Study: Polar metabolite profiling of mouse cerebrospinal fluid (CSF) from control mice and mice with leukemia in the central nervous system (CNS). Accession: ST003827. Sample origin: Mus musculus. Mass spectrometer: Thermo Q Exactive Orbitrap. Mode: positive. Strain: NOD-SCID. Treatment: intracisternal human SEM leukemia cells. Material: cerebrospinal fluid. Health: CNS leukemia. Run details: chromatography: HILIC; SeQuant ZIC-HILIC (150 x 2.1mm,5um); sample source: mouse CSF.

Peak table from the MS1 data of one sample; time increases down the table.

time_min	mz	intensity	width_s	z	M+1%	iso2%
5.74	620.062	6.4e5	16	1	30	-
5.74	170.044	6.2e5	17	-	-	-
5.74	185.055	6.1e5	17	-	-	-
5.74	320.097	6.1e5	14	-	-	-
5.74	188.055	5.5e5	27	-	-	-
5.74	358.124	5.2e5	14	-	-	-
5.74	340.113	5.1e5	16	-	-	-
5.74	212.055	4.4e5	17	-	-	-
5.74	238.092	4.3e5	16	-	-	-
5.74	303.070	3.3e5	13	-	-	-
5.74	258.060	3.2e5	19	-	-	-
5.74	288.082	3.0e5	11	-	-	-
5.74	286.102	3.0e5	27	-	-	-
5.74	311.086	3.0e5	29	-	-	-
5.74	240.050	2.9e5	13	-	-	-
5.74	246.060	2.8e5	25	-	-	-
5.74	193.083	2.8e5	32	-	-	-
5.74	454.054	2.5e5	10	-	-	-
5.74	240.086	2.4e5	13	-	-	-
5.74	320.133	2.2e5	8	-	-	-
5.74	182.044	1.6e5	17	-	-	-
5.77	385.087	2.1e6	21	1	18	-
5.77	355.065	1.9e6	13	1	15	-
5.77	76.076	1.0e6	19	-	-	-
5.77	230.065	9.6e5	16	-	-	-
5.77	352.123	9.6e5	33	1	17	-
5.77	286.055	7.4e5	14	-	-	-
5.77	261.060	4.5e5	14	-	-	-
5.77	211.071	4.2e5	21	-	-	-
5.77	192.079	4.0e5	33	-	-	-
5.77	279.089	3.6e5	16	-	-	-
5.77	269.076	3.4e5	16	-	-	-
5.77	289.066	3.1e5	10	-	-	-
5.77	298.103	2.8e5	11	-	-	-
5.77	180.076	2.7e5	29	-	-	-
5.77	326.086	2.2e5	21	-	-	-
5.77	375.091	2.1e5	40	-	-	-
5.77	272.039	2.1e5	10	-	-	-
5.77	192.157	1.6e5	21	-	-	-
5.77	243.049	1.6e5	8	-	-	-
5.77	342.081	1.5e5	13	-	-	-
5.77	178.050	1.3e5	19	-	-	-
5.80	285.107	1.2e6	35	1	17	-
5.80	200.092	5.4e5	27	-	-	-
5.80	144.076	3.7e5	19	-	-	-
5.80	329.097	3.2e5	24	-	-	-
5.80	118.122	2.8e5	17	-	-	-
5.80	112.050	2.6e5	14	-	-	-
5.80	357.092	2.5e5	25	-	-	-
5.80	319.020	2.2e5	52	-	-	-
5.80	197.044	2.1e5	33	-	-	-
5.80	572.041	2.1e5	35	-	-	-
5.80	270.060	2.0e5	16	-	-	-
5.80	103.955	1.7e5	22	-	-	-
5.80	371.108	1.5e5	11	-	-	-
5.82	286.091	2.0e6	30	-	-	-
5.82	157.061	1.7e6	36	-	-	-
5.82	264.107	1.3e6	19	-	-	-
5.82	242.065	1.2e6	16	-	-	-
5.82	275.087	1.0e6	17	-	-	-
5.82	337.030	9.7e5	87	-	-	-
5.82	284.076	8.8e5	38	-	-	-
5.82	254.065	6.8e5	19	-	-	-
5.82	359.107	6.2e5	25	1	24	-
5.82	317.097	6.1e5	21	-	-	-
5.82	341.097	5.9e5	48	-	-	-
5.82	233.065	5.1e5	25	-	-	-
5.82	200.055	4.9e5	25	-	-	-
5.82	296.076	4.3e5	19	-	-	-
5.82	403.097	4.3e5	19	-	-	-
5.82	315.081	4.0e5	24	-	-	-
5.82	208.081	3.1e5	25	-	-	-
5.82	299.086	2.4e5	17	-	-	-
5.82	271.139	2.3e5	21	-	-	-
5.82	224.055	2.1e5	17	-	-	-
5.82	350.107	2.1e5	24	-	-	-
5.82	316.121	2.0e5	54	-	-	-
5.82	285.060	2.0e5	11	-	-	-
5.82	227.139	2.0e5	25	-	-	-
5.82	140.082	1.8e5	11	-	-	-
5.82	369.092	1.5e5	13	-	-	-
5.85	153.066	2.0e6	21	-	-	-
5.85	216.086	1.7e6	49	1	8	-
5.85	169.060	1.1e6	19	-	-	-
5.85	316.102	9.6e5	29	-	-	-
5.85	134.081	8.8e5	19	-	-	-
5.85	215.055	6.9e5	29	-	-	-
5.85	362.079	6.5e5	38	-	-	-
5.85	360.091	5.4e5	21	-	-	-
5.85	323.086	4.3e5	27	-	-	-
5.85	544.031	3.6e5	70	-	-	-
5.85	235.912	2.9e5	16	-	-	-
5.85	434.934	2.6e5	43	-	-	-
5.85	185.083	2.6e5	16	-	-	-
5.85	328.102	2.4e5	63	-	-	-
5.85	236.055	2.3e5	13	-	-	-
5.85	419.963	2.3e5	33	-	-	-
5.85	215.074	2.2e5	25	-	-	-
5.85	223.071	2.2e5	32	-	-	-
5.85	306.081	2.1e5	35	-	-	-
5.85	206.066	2.0e5	11	-	-	-
5.85	244.100	1.9e5	14	-	-	-
5.85	345.081	1.9e5	14	-	-	-
5.85	139.039	1.9e5	27	-	-	-
5.85	325.102	1.8e5	29	-	-	-
5.85	407.184	1.8e5	14	-	-	-
5.85	236.076	1.7e5	17	-	-	-
5.85	103.050	1.3e5	13	-	-	-
5.88	258.097	6.8e5	22	-	-	-
5.88	140.034	4.1e5	19	-	-	-
5.88	173.055	3.4e5	38	-	-	-
5.88	233.914	3.1e5	16	-	-	-
5.88	260.112	2.9e5	67	-	-	-
5.88	295.034	2.6e5	24	-	-	-
5.88	193.060	2.5e5	33	-	-	-
5.88	263.095	2.5e5	86	-	-	-
5.88	354.987	2.4e5	33	-	-	-
5.88	142.069	2.4e5	16	-	-	-
5.88	299.075	2.2e5	25	-	-	-
5.88	287.075	1.9e5	14	-	-	-
5.88	296.060	1.9e5	17	-	-	-
5.88	108.068	1.7e5	43	-	-	-
5.88	182.081	1.5e5	27	-	-	-
5.88	151.050	1.4e5	22	-	-	-
5.88	277.091	1.4e5	10	-	-	-
5.88	122.060	1.3e5	11	-	-	-
5.90	187.071	2.0e6	19	-	-	-
5.90	232.100	1.3e6	24	-	-	-
5.90	118.090	4.6e5	16	-	-	-
5.90	157.049	3.9e5	46	-	-	-
5.90	91.107	2.9e5	13	-	-	-
5.90	308.097	2.5e5	25	-	-	-
5.90	267.133	2.3e5	36	-	-	-
5.90	350.124	2.1e5	14	-	-	-
5.90	138.122	2.1e5	10	-	-	-
5.90	174.057	1.7e5	22	-	-	-
5.90	141.123	1.7e5	13	-	-	-
5.93	86.096	1.5e6	19	-	-	-
5.93	138.116	1.3e6	21	-	-	-
5.93	163.071	4.8e5	27	-	-	-
5.93	106.086	3.3e5	17	-	-	-
5.93	300.107	2.8e5	38	-	-	-
5.93	185.100	2.4e5	13	-	-	-
5.93	270.096	1.9e5	62	-	-	-
5.96	150.076	7.7e5	32	-	-	-
5.96	139.123	7.6e5	10	-	-	-
5.96	207.057	4.8e5	79	-	-	-
5.96	180.145	3.5e5	19	-	-	-
5.96	298.091	2.4e5	35	-	-	-
5.96	413.140	1.8e5	27	-	-	-
5.96	118.092	1.7e5	13	-	-	-
5.96	191.081	1.7e5	8	-	-	-
5.98	90.091	1.7e6	14	-	-	-
5.98	116.070	9.3e5	24	-	-	-
5.98	209.092	5.8e5	36	-	-	-
5.98	347.096	2.3e5	57	-	-	-
5.98	181.060	2.3e5	87	-	-	-
5.98	140.126	1.9e5	14	-	-	-
5.98	123.040	1.8e5	32	-	-	-
5.98	141.138	1.6e5	17	-	-	-
5.98	298.102	1.4e5	6	-	-	-
5.98	112.095	1.3e5	11	-	-	-
6.01	245.065	1.4e6	38	1	14	-
6.01	228.195	4.9e5	84	-	-	-
6.01	118.083	4.2e5	13	-	-	-
6.01	237.086	3.6e5	52	-	-	-
6.01	172.096	3.0e5	40	-	-	-
6.01	139.113	2.6e5	16	-	-	-
6.01	119.083	2.2e5	10	-	-	-
6.01	119.060	1.7e5	41	-	-	-
6.01	112.063	1.5e5	14	-	-	-
6.01	221.084	1.5e5	11	-	-	-
6.04	253.081	1.6e6	25	1	16	-
6.04	136.097	9.8e5	24	-	-	-
6.04	175.071	5.0e5	16	-	-	-
6.04	120.060	3.8e5	35	-	-	-
6.04	118.121	1.4e5	10	-	-	-
6.04	314.134	1.3e5	11	-	-	-
6.06	390.119	3.9e5	29	-	-	-
6.06	163.079	1.5e5	13	-	-	-
6.06	208.060	1.5e5	13	-	-	-
6.09	166.097	1.0e6	41	-	-	-
6.09	248.149	8.0e5	27	-	-	-
6.09	276.195	2.7e5	83	-	-	-
6.09	228.090	2.4e5	13	-	-	-
6.09	185.044	1.7e5	10	-	-	-
6.09	299.086	1.3e5	6	-	-	-
6.09	228.097	1.2e5	11	-	-	-
6.11	315.118	1.3e6	52	-	-	-
6.11	275.069	8.7e5	21	-	-	-
6.11	226.090	5.6e5	24	-	-	-
6.11	361.123	2.3e5	51	-	-	-
6.11	174.123	2.0e5	19	-	-	-
6.11	164.067	1.8e5	19	-	-	-
6.14	296.123	4.2e5	25	-	-	-
6.14	263.102	3.3e5	29	-	-	-
6.14	82.052	2.8e5	71	-	-	-
6.17	184.108	2.3e6	38	-	-	-
6.17	278.104	3.8e5	17	-	-	-
6.17	281.112	3.2e5	35	-	-	-
6.17	133.072	2.4e5	14	-	-	-
6.17	459.974	2.4e5	57	-	-	-
6.19	317.133	1.2e6	27	-	-	-
6.19	130.159	1.0e6	62	-	-	-
6.19	178.071	4.4e5	21	-	-	-
6.19	278.113	3.6e5	27	-	-	-
6.19	189.074	3.5e5	17	-	-	-
6.19	154.073	3.0e5	22	-	-	-
6.19	140.044	2.9e5	19	-	-	-
6.19	102.050	2.8e5	36	-	-	-
6.19	351.139	2.0e5	14	-	-	-
6.19	246.116	2.0e5	19	-	-	-
6.19	85.048	1.9e5	14	-	-	-
6.19	323.107	1.9e5	13	-	-	-
6.19	387.102	1.8e5	16	-	-	-
6.19	215.130	1.6e5	14	-	-	-
6.22	299.123	2.1e6	27	1	16	-
6.22	276.126	8.5e5	29	-	-	-
6.22	516.036	6.0e5	27	1	28	-
6.22	325.119	2.7e5	22	-	-	-
6.22	252.134	2.3e5	13	-	-	-
6.22	136.039	2.3e5	141	-	-	-
6.22	120.044	1.7e5	36	-	-	-
6.25	133.032	1.8e6	24	-	-	-
6.25	216.134	1.7e6	17	-	-	-
6.25	404.118	1.2e6	46	1	25	-
6.25	104.053	5.8e5	22	-	-	-
6.25	294.053	3.8e5	83	-	-	-
6.25	142.073	2.7e5	46	-	-	-
6.25	107.065	2.5e5	17	-	-	-
6.25	120.073	2.2e5	17	-	-	-
6.25	392.118	2.0e5	44	-	-	-
6.25	155.075	1.9e5	11	-	-	-
6.27	199.107	1.6e6	21	-	-	-
6.27	109.063	1.2e6	25	-	-	-
6.27	234.077	7.2e5	48	-	-	-
6.27	270.060	2.1e5	27	-	-	-
6.27	80.049	2.0e5	48	-	-	-
6.27	316.222	1.8e5	19	-	-	-
6.30	283.139	6.2e5	48	-	-	-
6.30	203.094	4.8e5	22	-	-	-
6.30	126.074	4.0e5	43	-	-	-
6.30	102.027	3.3e5	33	-	-	-
6.30	137.045	3.1e5	40	-	-	-
6.30	203.025	2.2e5	21	-	-	-
6.30	156.078	1.8e5	8	-	-	-
6.33	155.069	1.0e6	21	-	-	-
6.33	120.061	7.9e5	24	-	-	-
6.33	102.051	7.8e5	17	-	-	-
6.33	218.175	5.4e5	25	-	-	-
6.33	166.122	4.7e5	16	-	-	-
6.33	85.028	3.6e5	44	-	-	-
6.33	120.030	3.0e5	30	-	-	-
6.33	211.088	2.3e5	13	-	-	-
6.33	157.071	2.2e5	11	-	-	-
6.33	307.075	2.1e5	24	-	-	-
6.35	110.060	2.1e5	52	-	-	-
6.35	176.164	1.9e5	11	-	-	-
6.38	142.097	1.9e6	29	1	9	-
6.38	131.081	1.7e6	54	-	-	-
6.38	158.068	1.1e6	22	-	-	-
6.38	204.100	8.4e5	25	-	-	-
6.38	203.112	8.0e5	22	-	-	-
6.38	229.098	7.2e5	22	-	-	-
6.38	247.109	5.4e5	27	-	-	-
6.38	172.071	3.8e5	16	-	-	-
6.38	102.082	3.5e5	32	-	-	-
6.38	301.119	3.4e5	33	-	-	-
6.38	185.100	2.8e5	19	-	-	-
6.38	118.050	2.6e5	10	-	-	-
6.38	180.032	2.1e5	22	-	-	-
6.38	203.180	2.0e5	19	-	-	-
6.38	140.126	1.9e5	16	-	-	-
6.40	74.060	1.7e6	35	-	-	-
6.40	124.063	1.4e6	63	-	-	-
6.40	102.058	1.0e6	16	-	-	-
6.40	107.060	8.9e5	76	-	-	-
6.40	836.913	8.6e5	35	1	36	-
6.40	120.061	6.9e5	35	-	-	-
6.40	120.069	6.0e5	29	-	-	-
6.40	349.140	5.0e5	19	-	-	-
6.40	121.062	4.6e5	35	-	-	-
6.40	382.133	4.4e5	33	-	-	-
6.40	186.089	3.3e5	75	-	-	-
6.40	305.097	2.5e5	54	-	-	-
6.40	191.074	2.5e5	14	-	-	-
6.40	363.091	2.4e5	10	-	-	-
6.40	174.112	2.4e5	21	-	-	-
6.40	218.083	2.4e5	24	-	-	-
6.40	330.146	2.3e5	13	-	-	-
6.40	380.118	1.8e5	27	-	-	-
6.43	274.139	1.2e6	32	-	-	-
6.43	246.163	6.3e5	22	-	-	-
6.43	220.129	4.8e5	29	-	-	-
6.43	103.052	4.8e5	29	-	-	-
6.46	129.066	1.4e6	24	-	-	-
6.46	104.059	5.2e5	32	-	-	-
6.46	318.098	2.7e5	27	-	-	-
6.46	114.066	2.5e5	73	-	-	-
6.46	236.093	1.7e5	13	-	-	-
6.46	199.180	1.7e5	16	-	-	-
6.48	202.095	3.2e5	46	-	-	-
6.48	838.910	2.2e5	17	-	-	-
6.48	130.061	2.0e5	8	-	-	-
6.48	434.128	1.9e5	17	-	-	-
6.48	180.065	1.6e5	22	-	-	-
6.51	112.050	8.5e5	14	-	-	-
6.51	102.059	7.6e5	19	-	-	-
6.51	120.062	6.5e5	17	-	-	-
6.51	226.118	6.0e5	62	-	-	-
6.51	199.063	4.0e5	19	-	-	-
6.51	194.102	3.9e5	43	-	-	-
6.51	250.109	3.8e5	19	-	-	-
6.51	143.034	3.6e5	29	-	-	-
6.51	316.113	3.2e5	33	-	-	-
6.51	125.023	2.8e5	33	-	-	-
6.51	162.112	2.8e5	38	-	-	-
6.51	175.107	2.7e5	73	-	-	-
6.51	852.885	2.5e5	32	-	-	-
6.51	257.093	1.9e5	8	-	-	-
6.51	278.123	1.6e5	10	-	-	-
6.51	298.091	1.5e5	13	-	-	-
6.51	299.086	1.5e5	17	-	-	-
6.54	193.118	2.0e6	16	-	-	-
6.54	113.023	6.3e5	29	-	-	-
6.54	230.102	5.5e5	32	-	-	-
6.54	244.092	5.4e5	21	-	-	-
6.54	178.107	4.8e5	22	-	-	-
6.54	162.095	4.1e5	32	-	-	-
6.54	341.154	3.2e5	22	-	-	-
6.54	142.063	3.1e5	16	-	-	-
6.54	358.196	2.9e5	30	-	-	-
6.54	173.044	2.9e5	32	-	-	-
6.54	320.114	2.7e5	29	-	-	-
6.54	185.083	2.4e5	22	-	-	-
6.54	326.070	2.4e5	10	-	-	-
6.54	630.047	2.1e5	36	-	-	-
6.56	160.073	3.5e5	21	-	-	-
6.56	159.069	3.2e5	8	-	-	-
6.56	136.087	1.9e5	8	-	-	-
6.56	214.082	1.9e5	16	-	-	-
6.56	216.097	1.6e5	16	-	-	-
6.59	116.107	4.3e5	16	-	-	-
6.59	208.108	2.1e5	32	-	-	-
6.62	367.143	2.2e6	19	1	20	11
6.62	246.079	3.6e5	24	-	-	-
6.62	157.069	2.1e5	45	-	-	-
6.62	140.034	1.8e5	21	-	-	-
6.64	204.134	6.9e5	21	-	-	-
6.64	244.129	6.6e5	65	-	-	-
6.64	365.127	4.1e5	25	-	-	-
6.64	163.071	3.8e5	24	-	-	-
6.64	292.119	3.5e5	14	-	-	-
6.64	164.082	3.0e5	30	-	-	-
6.64	189.123	1.8e5	17	-	-	-
6.64	191.074	1.6e5	16	-	-	-
6.67	134.081	1.9e6	25	-	-	-
6.67	160.108	5.3e5	14	-	-	-
6.67	306.108	3.2e5	25	-	-	-
6.67	148.087	2.4e5	86	-	-	-
6.67	223.107	1.7e5	32	-	-	-
6.67	357.128	1.7e5	10	-	-	-
6.67	265.110	1.6e5	14	-	-	-
6.67	378.102	1.6e5	13	-	-	-
6.70	224.112	1.9e6	22	1	8	-
6.70	113.071	1.9e6	48	-	-	-
6.70	122.081	1.7e6	87	-	-	-
6.70	286.139	1.4e6	10	-	-	-
6.70	247.128	1.3e6	19	1	11	-
6.70	197.055	9.9e5	43	-	-	-
6.70	127.039	9.3e5	19	-	-	-
6.70	287.123	8.6e5	94	-	-	-
6.70	256.129	6.5e5	8	-	-	-
6.70	127.086	5.3e5	14	-	-	-
6.70	240.078	4.8e5	14	-	-	-
6.70	351.139	4.8e5	24	-	-	-
6.70	120.101	4.3e5	37	-	-	-
6.70	302.134	4.1e5	56	-	-	-
6.70	254.094	3.9e5	11	-	-	-
6.70	295.120	3.4e5	11	-	-	-
6.70	260.123	3.4e5	49	-	-	-
6.70	188.128	3.2e5	19	-	-	-
6.70	183.149	2.1e5	67	-	-	-
6.70	204.159	1.7e5	8	-	-	-
6.70	185.165	1.7e5	19	-	-	-
6.70	312.118	1.6e5	8	-	-	-
6.72	307.121	6.3e5	16	-	-	-
6.72	145.049	5.7e5	16	-	-	-
6.72	213.123	5.4e5	38	-	-	-
6.72	125.015	3.1e5	19	-	-	-
6.72	188.103	2.8e5	38	-	-	-
6.72	156.029	2.7e5	40	-	-	-
6.72	152.107	2.3e5	11	-	-	-
6.72	178.097	1.5e5	24	-	-	-
6.75	142.134	3.1e5	38	-	-	-
6.78	269.124	1.3e6	25	1	11	-
6.78	263.123	8.4e5	57	-	-	-
6.78	230.186	4.5e5	11	-	-	-
6.78	279.058	1.8e5	21	-	-	-
6.78	131.034	1.4e5	22	-	-	-
